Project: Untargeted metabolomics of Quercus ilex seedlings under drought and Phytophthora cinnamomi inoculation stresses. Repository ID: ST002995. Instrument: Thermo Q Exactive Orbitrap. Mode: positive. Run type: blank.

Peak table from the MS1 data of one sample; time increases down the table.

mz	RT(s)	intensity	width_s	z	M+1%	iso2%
171.0282	2	1.9e5	2	-	-	-
215.9113	2	8.3e5	27	-	-	-
114.9713	4	1.3e6	32	-	-	-
279.9094	5	1.9e5	24	-	-	-
171.0283	5	2.0e5	3	-	-	-
130.9647	7	4.7e5	3	-	-	-
116.0105	11	3.7e5	24	-	-	-
130.9647	17	4.5e5	2	-	-	-
130.9647	19	4.2e5	2	-	-	-
146.9610	19	3.0e5	32	-	-	-
130.9647	21	4.7e5	2	-	-	-
139.9796	21	3.0e5	2	-	-	-
107.9502	22	2.2e5	32	-	-	-
121.0970	22	2.7e5	2	-	-	-
163.9649	23	1.4e6	26	-	-	-
117.9795	23	9.4e5	26	-	-	-
119.9750	23	4.4e5	10	-	-	-
98.9611	23	3.6e5	17	-	-	-
216.9191	23	3.5e5	5	-	-	-
198.9086	23	3.2e5	3	-	-	-
193.9298	23	2.8e5	5	-	-	-
230.9351	23	2.7e5	5	-	-	-
188.9782	23	2.1e5	7	-	-	-
116.9717	23	2.0e6	26	-	-	-
173.9845	23	8.8e5	5	-	-	-
118.9672	23	8.4e5	16	-	-	-
243.9429	23	8.1e5	4	-	-	-
168.9824	23	7.6e5	3	-	-	-
145.9662	23	6.8e5	3	-	-	-
159.9819	23	6.4e5	3	-	-	-
182.9615	23	5.6e5	4	-	-	-
139.9876	23	4.2e5	26	-	-	-
182.9844	23	3.1e5	4	-	-	-
201.9718	23	2.6e5	3	-	-	-
223.9880	23	2.3e5	4	-	-	-
139.9630	23	2.1e5	5	-	-	-
241.9354	23	2.0e5	27	-	-	-
127.9557	23	1.9e5	2	-	-	-
205.9874	23	1.1e6	4	-	-	-
214.9876	23	1.1e6	4	-	-	-
173.9612	23	6.4e5	4	-	-	-
192.9716	23	3.0e5	4	-	-	-
160.9898	23	2.8e5	3	-	-	-
159.9454	23	2.4e5	5	-	-	-
137.9639	23	2.3e5	3	-	-	-
155.9744	24	7.0e5	3	-	-	-
146.9741	24	5.4e5	3	-	-	-
169.9900	24	3.8e5	3	-	-	-
153.9556	24	3.4e5	31	-	-	-
114.9480	24	1.9e5	3	-	-	-
203.0159	24	1.3e6	3	-	-	-
134.0390	24	1.3e6	3	-	-	-
204.9686	24	1.2e6	3	-	-	-
125.9860	24	1.2e6	4	-	-	-
218.9842	24	9.5e5	3	-	-	-
120.0234	24	7.5e5	2	-	-	-
97.0074	24	5.4e5	3	-	-	-
176.9736	24	4.8e5	2	-	-	-
268.9666	24	4.3e5	3	-	-	-
148.0183	24	4.1e5	3	-	-	-
256.9397	24	3.7e5	2	-	-	-
214.9529	24	3.0e5	3	-	-	-
217.0316	24	2.8e5	3	-	-	-
248.9669	24	2.5e5	3	-	-	-
213.0002	24	2.4e5	3	-	-	-
158.0026	24	1.4e6	3	-	-	-
106.9917	24	1.2e6	2	-	-	-
189.0003	24	1.1e6	3	-	-	-
152.9972	24	7.9e5	2	-	-	-
107.0281	24	7.7e5	3	-	-	-
186.9583	24	4.4e5	2	-	-	-
78.9968	24	3.0e5	2	-	-	-
254.9511	24	2.1e5	3	-	-	-
130.0077	25	7.9e5	3	-	-	-
170.9899	25	7.7e5	3	-	-	-
231.0110	25	4.2e5	3	-	-	-
146.0296	25	4.2e5	2	-	-	-
250.9561	25	3.4e5	3	-	-	-
165.0605	25	3.2e5	2	-	-	-
174.9847	25	3.0e5	3	-	-	-
207.9853	25	2.5e5	3	-	-	-
322.9152	25	2.4e5	3	-	-	-
137.0293	25	1.9e6	2	1	13	20
132.9979	25	1.9e6	2	1	13	-
158.0122	25	1.5e6	2	-	-	-
102.0089	25	1.0e6	2	-	-	-
151.0449	25	1.0e6	2	-	-	-
125.9913	25	1.0e6	2	-	-	-
200.9831	25	9.9e5	2	-	-	-
106.9629	25	9.0e5	2	-	-	-
216.9954	25	8.1e5	3	-	-	-
165.0241	25	7.8e5	2	-	-	-
202.9798	25	7.4e5	2	-	-	-
214.9281	25	7.2e5	2	-	-	-
131.9611	25	6.9e5	5	-	-	-
166.9861	25	6.8e5	2	-	-	-
129.0198	25	6.2e5	2	-	-	-
87.9933	25	6.2e5	2	-	-	-
136.9529	25	5.7e5	6	-	-	-
149.9716	25	5.4e5	3	-	-	-
181.0016	25	5.4e5	2	-	-	-
171.9913	25	5.4e5	2	-	-	-
185.0054	25	5.1e5	3	-	-	-
114.9874	25	5.0e5	2	-	-	-
88.9899	25	5.0e5	2	-	-	-
144.9806	25	4.9e5	2	-	-	-
232.9730	25	4.6e5	2	-	-	-
156.9744	25	4.0e5	2	-	-	-
161.0292	25	4.0e5	2	-	-	-
91.0238	25	3.9e5	2	-	-	-
153.9078	25	3.9e5	2	-	-	-
223.9285	25	3.7e5	2	-	-	-
223.9627	25	3.0e5	2	-	-	-
163.9873	25	3.0e5	5	-	-	-
117.9455	25	3.0e5	5	-	-	-
158.9720	25	2.9e5	3	-	-	-
160.9596	25	2.8e5	2	-	-	-
171.0283	25	2.7e5	14	-	-	-
179.0397	25	2.7e5	2	-	-	-
135.9561	25	2.4e5	4	-	-	-
199.9132	25	2.3e5	2	-	-	-
174.9752	25	2.2e5	3	-	-	-
156.0139	25	2.0e5	1	-	-	-
113.0187	25	1.7e6	2	-	-	-
141.0136	25	1.6e6	2	-	-	-
180.9013	25	1.5e6	2	-	-	-
200.9126	25	1.4e6	2	-	-	-
155.0292	25	1.4e6	2	-	-	-
159.9689	25	1.3e6	5	-	-	-
179.9024	25	1.3e6	2	-	-	-
98.4704	25	1.3e6	2	-	-	-
107.4757	25	1.2e6	2	-	-	-
114.4835	25	1.1e6	2	-	-	-
252.9181	25	1.1e6	3	-	-	-
234.8733	25	1.0e6	2	-	-	-
136.9308	25	9.3e5	2	-	-	-
105.4782	25	9.2e5	2	-	-	-
123.0030	25	7.3e5	2	-	-	-
218.9574	25	7.0e5	3	-	-	-
153.0069	25	6.5e5	2	-	-	-
168.9228	25	6.2e5	2	-	-	-
149.9527	25	6.0e5	3	-	-	-
140.9614	25	6.0e5	5	-	-	-
88.9523	25	5.9e5	2	-	-	-
140.9522	25	5.8e5	3	-	-	-
228.9074	25	5.6e5	2	-	-	-
150.9130	25	5.4e5	2	-	-	-
266.9337	25	5.2e5	3	-	-	-
89.4651	25	4.7e5	2	-	-	-
108.9580	25	4.5e5	32	-	-	-
178.9012	25	4.5e5	2	-	-	-
121.4913	25	4.2e5	2	-	-	-
130.4917	25	4.2e5	2	-	-	-
151.9494	25	4.1e5	3	-	-	-
192.9850	25	4.0e5	2	-	-	-
118.4839	25	3.9e5	2	-	-	-
204.9780	25	3.9e5	2	-	-	-
252.8839	25	3.8e5	2	-	-	-
151.9076	25	3.7e5	1	-	-	-
190.9626	25	3.7e5	3	-	-	-
332.8843	25	3.5e5	3	-	-	-
109.4787	25	3.4e5	2	-	-	-
116.4810	25	3.4e5	2	-	-	-
205.0114	25	3.0e5	2	-	-	-
234.9073	25	2.6e5	2	-	-	-
280.8789	25	2.4e5	2	-	-	-
153.9481	25	2.4e5	2	-	-	-
144.9478	25	2.3e5	2	-	-	-
247.0121	25	2.3e5	1	-	-	-
105.9346	25	2.0e5	27	-	-	-
128.4809	25	1.9e5	1	-	-	-
270.9289	25	1.9e5	2	-	-	-
90.9475	26	1.0e6	32	-	-	-
123.4888	26	3.9e5	2	-	-	-
86.0254	26	2.4e5	2	-	-	-
139.9764	26	2.3e5	31	-	-	-
228.9421	26	2.3e5	1	-	-	-
170.9729	26	2.0e5	2	-	-	-
72.9368	26	2.0e5	34	-	-	-
163.9837	26	2.0e5	8	-	-	-
196.9542	27	2.3e5	1	-	-	-
274.9314	27	2.3e5	1	-	-	-
175.1186	27	1.4e6	2	-	-	-
164.9297	27	1.2e6	2	-	-	-
158.9637	27	9.9e5	2	-	-	-
226.9510	27	7.0e5	1	-	-	-
192.9921	27	6.6e5	2	-	-	-
203.0313	27	5.3e5	2	-	-	-
173.0780	27	4.7e5	3	-	-	-
236.0711	27	4.4e5	3	-	-	-
262.9065	27	3.4e5	2	-	-	-
167.0308	27	2.5e5	2	-	-	-
197.0416	27	2.3e5	2	-	-	-
252.0451	27	2.2e5	1	-	-	-
157.0831	27	2.2e5	2	-	-	-
156.0418	28	1.6e6	2	-	-	-
265.8881	28	2.1e5	2	-	-	-
164.1278	28	6.1e5	2	-	-	-
90.0912	28	3.5e5	2	-	-	-
171.0286	29	1.9e5	6	-	-	-
106.0861	29	8.1e5	2	-	-	-
254.1231	29	2.6e5	2	-	-	-
293.8888	29	2.3e5	5	-	-	-
386.1651	29	1.9e5	1	-	-	-
130.0497	29	4.0e5	3	-	-	-
120.0654	29	2.2e5	2	-	-	-
134.0446	29	2.0e5	2	-	-	-
180.0863	30	1.3e6	3	-	-	-
198.0970	30	1.2e6	2	-	-	-
263.9923	30	1.2e6	2	-	-	-
165.0755	30	1.1e6	3	-	-	-
148.0602	30	8.8e5	2	-	-	-
74.0963	30	7.4e5	3	-	-	-
351.1257	30	4.4e5	1	-	-	-
233.0628	30	3.9e5	3	-	-	-
279.9873	30	3.5e5	3	-	-	-
127.0730	30	3.1e5	2	-	-	-
315.9637	30	2.8e5	1	-	-	-
240.1074	30	2.1e5	1	-	-	-
331.9585	30	2.0e5	2	-	-	-
233.9818	30	2.0e5	2	-	-	-
189.0366	30	3.2e5	1	-	-	-
144.0653	30	1.9e5	302	-	-	-
80.0493	30	8.6e5	2	-	-	-
116.0704	31	1.9e6	2	-	-	-
360.1495	31	1.8e6	1	1	14	-
85.0282	31	1.6e6	34	-	-	-
115.0364	31	1.6e6	2	-	-	-
261.0367	31	1.6e6	2	-	-	-
97.0282	31	1.2e6	33	-	-	-
243.9427	31	9.3e5	3	-	-	-
177.0071	31	6.4e5	3	-	-	-
279.0472	31	4.2e5	2	-	-	-
388.1808	31	4.1e5	1	-	-	-
236.1125	31	3.6e5	2	-	-	-
194.9795	31	3.5e5	1	-	-	-
325.1125	31	3.5e5	1	-	-	-
379.1207	31	2.2e5	2	-	-	-
494.0113	31	2.2e5	1	-	-	-
189.9760	31	2.1e5	3	-	-	-
291.9873	31	1.9e6	2	-	-	-
157.0493	31	1.9e6	2	-	-	-
291.0472	31	1.5e6	2	-	-	-
147.0650	31	1.2e6	2	-	-	-
154.0441	31	1.0e6	2	-	-	-
163.0598	31	7.0e5	22	-	-	-
396.0344	31	6.9e5	2	-	-	-
275.9924	31	5.6e5	2	-	-	-
222.1121	31	5.3e5	3	-	-	-
88.1119	31	5.3e5	1	-	-	-
83.0489	31	4.8e5	8	-	-	-
136.0616	31	4.1e5	2	-	-	-
238.1281	31	4.1e5	1	-	-	-
95.0490	31	3.9e5	2	-	-	-
223.9974	31	2.6e5	4	-	-	-
212.1125	31	2.5e5	2	-	-	-
121.0282	31	2.3e5	3	-	-	-
144.1017	31	2.2e5	3	-	-	-
306.0029	31	2.2e5	2	-	-	-
174.1122	31	2.2e5	2	-	-	-
224.1277	31	2.2e5	1	-	-	-
210.1121	31	1.1e6	2	-	-	-
217.0679	31	9.0e5	2	-	-	-
202.1799	31	5.8e5	1	-	-	-
158.1537	31	4.9e5	2	-	-	-
139.0500	31	3.9e5	2	-	-	-
108.0806	31	3.6e5	2	-	-	-
343.9585	31	3.5e5	2	-	-	-
130.0861	31	2.9e5	2	-	-	-
236.1277	31	2.6e5	1	-	-	-
166.1224	31	2.6e5	1	-	-	-
135.0438	31	2.2e5	2	-	-	-
171.0653	31	2.2e5	17	-	-	-
238.1435	31	2.1e5	2	-	-	-
291.1046	31	2.1e5	2	-	-	-
182.9907	31	2.0e5	5	-	-	-
122.9737	32	1.2e6	18	-	-	-
261.9532	32	8.8e5	17	-	-	-
128.9869	32	8.6e5	12	-	-	-
118.1224	32	7.6e5	1	-	-	-
119.9866	32	6.1e5	13	-	-	-
105.9709	32	4.2e5	33	-	-	-
208.1329	32	4.0e5	4	-	-	-
149.0231	32	3.5e5	123	-	-	-
133.0606	32	3.3e5	3	-	-	-
122.0962	32	3.0e5	4	-	-	-
201.0235	32	2.9e5	12	-	-	-
127.9791	32	1.8e6	8	-	-	-
131.0102	32	1.8e6	19	-	-	-
136.9894	32	1.6e6	3	-	-	-
164.9842	32	1.3e6	8	-	-	-
145.9897	32	9.5e5	8	-	-	-
192.1380	32	8.6e5	4	-	-	-
151.0049	32	5.7e5	3	-	-	-
217.1041	32	4.4e5	4	-	-	-
113.0595	32	3.2e5	466	-	-	-
247.9740	32	2.9e5	10	-	-	-
240.1802	32	2.9e5	4	-	-	-
160.0053	32	2.6e5	5	-	-	-
86.9525	32	2.4e5	19	-	-	-
291.0859	32	1.9e5	3	-	-	-
130.9648	32	4.8e5	4	-	-	-
182.0233	32	2.8e5	7	-	-	-
149.0119	33	1.5e6	5	-	-	-
130.9874	33	1.1e6	10	-	-	-
129.9796	33	8.7e5	15	-	-	-
158.0123	33	3.1e5	6	-	-	-
139.0543	33	2.1e5	5	-	-	-
134.9962	33	1.8e6	4	-	-	-
163.9873	33	2.7e5	5	-	-	-
121.9870	33	1.9e5	4	-	-	-
125.9860	34	7.9e5	3	-	-	-
132.9828	34	4.2e5	12	-	-	-
177.9804	34	1.0e6	17	-	-	-
127.9639	34	2.8e5	10	-	-	-
200.9832	35	3.0e5	7	-	-	-
112.9996	35	2.8e5	92	-	-	-
266.9338	35	2.0e5	16	-	-	-
171.0331	35	5.7e5	25	-	-	-
172.0323	35	5.3e5	40	-	-	-
174.0284	35	4.0e5	21	-	-	-
227.9561	35	2.8e5	9	-	-	-
130.9648	35	3.0e5	1	-	-	-
238.9791	36	5.7e5	26	-	-	-
445.8257	36	5.4e5	176	-	-	-
116.0105	36	3.8e5	130	-	-	-
281.8984	36	7.4e5	56	-	-	-
233.9582	36	2.0e5	38	-	-	-
127.0751	36	2.0e5	12	-	-	-
313.9244	36	2.0e5	21	-	-	-
158.9975	37	4.0e5	38	-	-	-
163.9833	37	2.0e5	12	-	-	-
279.9095	38	1.9e5	67	-	-	-
190.9891	41	2.4e5	2	-	-	-
232.9351	41	1.9e5	5	-	-	-
90.9475	41	1.0e6	138	-	-	-
152.9689	41	5.7e5	5	-	-	-
166.9845	41	4.5e5	6	-	-	-
134.9584	41	3.6e5	6	-	-	-
154.9643	42	2.1e5	6	-	-	-
130.9648	42	4.8e5	7	-	-	-
171.0284	43	2.0e5	3	-	-	-
119.9502	44	3.8e5	142	-	-	-
347.8488	44	3.1e5	121	-	-	-
129.0520	45	3.8e5	14	-	-	-
134.0391	48	1.9e5	40	-	-	-
171.0285	49	2.0e5	11	-	-	-
126.9713	49	7.5e5	117	-	-	-
125.9860	49	7.3e5	8	-	-	-
171.0283	57	1.9e5	4	-	-	-
131.0701	58	1.9e5	294	-	-	-
134.9962	61	1.3e6	34	-	-	-
127.0751	61	1.9e5	9	-	-	-
171.0284	61	1.9e5	4	-	-	-
163.1245	62	2.3e5	264	-	-	-
130.9648	63	4.4e5	17	-	-	-
120.9806	71	1.1e6	8	-	-	-
223.9794	72	2.2e5	7	-	-	-
111.0230	75	1.6e6	80	-	-	-
120.9806	81	9.9e5	2	-	-	-
108.9581	81	4.8e5	83	-	-	-
115.0388	84	6.6e5	233	-	-	-
201.9321	85	7.9e5	116	-	-	-
227.9378	88	1.5e6	126	-	-	-
219.9426	88	1.9e5	107	-	-	-
99.0438	93	7.3e5	226	-	-	-
165.9758	93	3.3e5	66	-	-	-
189.0002	93	2.0e5	73	-	-	-
245.9485	93	5.0e5	119	-	-	-
116.9945	94	2.7e5	124	-	-	-
217.9536	96	1.9e5	81	-	-	-
171.9958	99	2.4e5	57	-	-	-
91.9553	99	2.2e5	58	-	-	-
133.0493	100	2.2e5	125	-	-	-
147.9654	101	9.6e5	110	-	-	-
107.0490	101	2.7e5	131	-	-	-
170.9967	102	2.5e5	61	-	-	-
161.0442	102	2.6e5	111	-	-	-
121.9659	103	4.0e5	91	-	-	-
204.9686	103	3.0e5	53	-	-	-
154.9815	103	5.6e5	81	-	-	-
196.9608	104	1.5e6	104	-	-	-
195.9662	104	9.0e5	54	-	-	-
293.8887	104	4.0e5	63	-	-	-
144.0010	104	2.5e5	52	-	-	-
127.0751	104	1.9e5	36	-	-	-
222.9744	105	1.9e5	70	-	-	-
267.8827	105	3.3e5	47	-	-	-
213.9405	106	3.5e5	107	-	-	-
103.0387	106	5.7e5	134	-	-	-
196.0081	106	2.1e5	43	-	-	-
175.9602	107	3.3e5	57	-	-	-
146.9940	107	2.0e5	50	-	-	-
138.9534	107	2.0e5	28	-	-	-
139.9764	107	4.2e5	55	-	-	-
168.0131	108	6.5e5	40	-	-	-
238.9272	108	4.9e5	61	-	-	-
117.9345	108	4.5e5	33	-	-	-
184.9691	108	4.5e5	41	-	-	-
176.9611	108	3.0e5	80	-	-	-
